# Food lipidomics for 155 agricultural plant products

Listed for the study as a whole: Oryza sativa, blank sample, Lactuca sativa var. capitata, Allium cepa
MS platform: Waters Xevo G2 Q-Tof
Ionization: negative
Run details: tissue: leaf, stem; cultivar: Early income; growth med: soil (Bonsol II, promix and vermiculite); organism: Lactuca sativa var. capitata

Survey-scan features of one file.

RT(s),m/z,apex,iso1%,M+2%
107,728.266,5.3e2,-,-
107,423.079,4.0e2,-,-
107,634.297,3.8e2,-,-
107,426.084,2.2e2,-,-
107,515.322,2.1e2,-,-
108,695.465,2.6e2,-,-
109,551.309,3.5e2,-,-
109,669.455,3.2e2,-,-
110,699.382,5.3e2,-,-
111,322.719,1.6e2,-,-
111,148.050,2.3e2,-,-
111,112.995,3.0e2,-,-
111,613.237,2.2e2,-,-
112,134.864,2.6e2,-,-
112,206.971,2.0e2,-,-
112,144.881,3.3e2,-,-
112,164.835,2.3e2,-,-
112,562.336,4.0e2,-,-
113,189.860,3.2e2,-,-
113,693.458,2.5e2,-,-
113,182.919,3.1e2,-,-
113,195.809,2.9e2,-,-
113,137.010,2.7e2,-,-
113,180.924,2.5e2,-,-
113,669.466,1.8e2,-,-
114,341.046,1.9e2,-,-
114,695.463,3.9e2,-,-
114,322.719,2.5e2,-,-
114,199.804,2.1e2,-,-
114,320.717,2.6e2,-,-
114,197.806,3.1e2,-,-
114,168.884,2.1e2,-,-
115,162.839,5.1e2,-,-
115,168.891,1.8e2,-,-
115,540.335,6.5e2,-,-
115,189.857,3.3e2,-,-
115,221.843,3.1e2,-,-
115,141.869,3.0e2,-,-
115,142.881,2.3e2,-,-
116,210.948,2.8e2,-,-
116,453.288,2.3e2,-,-
116,693.465,1.9e2,-,-
116,144.882,2.0e2,-,-
116,124.050,2.2e2,-,-
117,322.715,2.1e2,-,-
117,341.050,1.9e2,-,-
117,271.187,2.6e2,-,-
118,180.921,3.3e2,-,-
118,174.957,1.6e2,-,-
118,160.842,6.8e2,-,-
118,107.027,1.6e2,-,-
118,671.474,5.7e2,-,-
119,693.451,3.7e2,-,-
119,182.836,1.7e2,-,-
119,320.712,1.9e2,-,-
120,162.839,4.0e2,-,-
120,137.038,1.7e2,-,-
120,109.040,6.5e2,-,-
120,693.460,3.0e2,-,-
121,143.866,2.2e2,-,-
122,221.843,4.4e2,-,-
122,448.047,3.4e2,-,-
122,415.169,1.7e2,-,-
122,189.859,3.1e2,-,-
122,136.052,2.3e2,-,-
122,438.103,2.0e2,-,-
122,132.867,1.7e2,-,-
123,658.418,5.2e2,-,-
123,187.862,4.4e2,-,-
123,353.195,2.0e2,-,-
123,697.492,1.7e2,-,-
123,713.415,2.6e2,-,-
124,162.839,5.6e2,-,-
124,671.456,5.0e2,-,-
124,915.489,3.4e2,47,-
124,693.443,4.8e2,-,-
124,322.718,3.4e2,-,-
124,915.510,2.4e2,-,-
124,413.080,1.8e2,-,-
125,446.049,3.5e2,-,-
125,141.869,3.8e2,-,-
125,672.469,2.3e2,-,-
125,673.492,1.6e2,-,-
125,221.840,3.1e2,-,-
125,695.463,3.1e2,-,-
126,142.880,2.5e2,-,-
126,199.806,2.2e2,-,-
126,180.920,1.8e2,-,-
126,134.864,1.6e2,-,-
126,769.436,5.3e2,-,-
126,199.804,3.4e2,-,-
126,106.039,3.2e2,-,-
126,341.058,2.9e2,-,-
127,197.808,6.6e2,-,-
127,210.950,2.8e2,-,-
127,255.823,1.7e2,-,-
127,162.839,6.5e2,-,-
127,195.807,4.4e2,-,-
127,768.447,3.8e2,-,-
127,221.843,2.7e2,-,-
